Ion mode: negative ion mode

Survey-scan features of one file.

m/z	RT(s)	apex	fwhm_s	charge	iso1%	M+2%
166.838	1072	7.9e1	2	-	-	-
161.851	1072	5.7e1	4	-	-	-
241.796	1073	1.2e2	3	-	-	-
243.798	1073	8.6e1	4	-	-	-
269.747	1073	8.2e1	2	-	-	-
198.816	1073	8.1e1	3	-	-	-
312.747	1073	4.9e1	4	-	-	-
199.804	1073	6.3e2	4	-	-	-
128.880	1073	6.5e1	8	-	-	-
141.870	1074	7.0e1	5	-	-	-
279.769	1074	5.3e1	3	-	-	-
143.869	1074	5.2e1	4	-	-	-
179.845	1074	4.2e1	6	-	-	-
125.875	1074	1.6e2	7	-	-	-
127.873	1074	1.1e2	6	-	-	-
206.831	1074	6.1e1	4	-	-	-
126.883	1075	1.0e2	8	-	-	-
207.835	1075	6.1e1	6	-	-	-
253.838	1076	6.8e1	3	-	-	-
172.869	1076	4.9e1	3	-	-	-
134.876	1076	4.8e1	4	-	-	-
170.878	1076	4.7e1	3	-	-	-
136.875	1076	4.5e1	4	-	-	-
136.911	1077	7.4e1	6	-	-	-
560.685	1077	4.4e1	7	-	-	-
180.903	1078	7.4e1	10	-	-	-
297.830	1078	5.3e1	5	-	-	-
146.940	1078	1.1e2	18	-	-	-
570.715	1078	6.7e1	7	-	-	-
263.871	1079	1.2e2	5	-	-	-
352.857	1079	5.5e1	5	-	-	-
145.934	1079	4.7e1	13	-	-	-
424.793	1079	4.5e1	4	-	-	-
262.863	1079	1.0e2	10	-	-	-
420.796	1079	4.8e1	6	-	-	-
102.950	1080	1.6e2	19	-	-	-
525.720	1080	4.5e1	11	-	-	-
173.874	1080	8.3e1	11	-	-	-
453.791	1080	6.5e1	6	-	-	-
136.914	1081	5.5e1	6	-	-	-
174.880	1081	5.2e1	17	-	-	-
217.866	1081	8.5e1	19	-	-	-
218.871	1081	7.3e1	9	-	-	-
469.789	1081	6.3e1	13	-	-	-
541.714	1081	4.6e1	6	-	-	-
190.931	1082	1.4e2	16	-	-	-
307.861	1082	1.2e2	7	-	-	-
424.787	1082	5.5e1	3	-	-	-
408.784	1082	4.5e1	4	-	-	-
716.641	1083	4.3e1	8	-	-	-
541.728	1083	4.7e1	5	-	-	-
453.782	1084	5.0e1	5	-	-	-
615.704	1084	4.1e1	3	-	-	-
453.789	1086	5.3e1	4	-	-	-
173.871	1087	6.4e1	7	-	-	-
262.862	1088	5.7e1	5	-	-	-
173.875	1089	6.8e1	10	-	-	-
137.011	1091	5.0e1	25	-	-	-
137.010	1106	4.6e1	9	-	-	-
137.011	1135	6.2e1	41	-	-	-
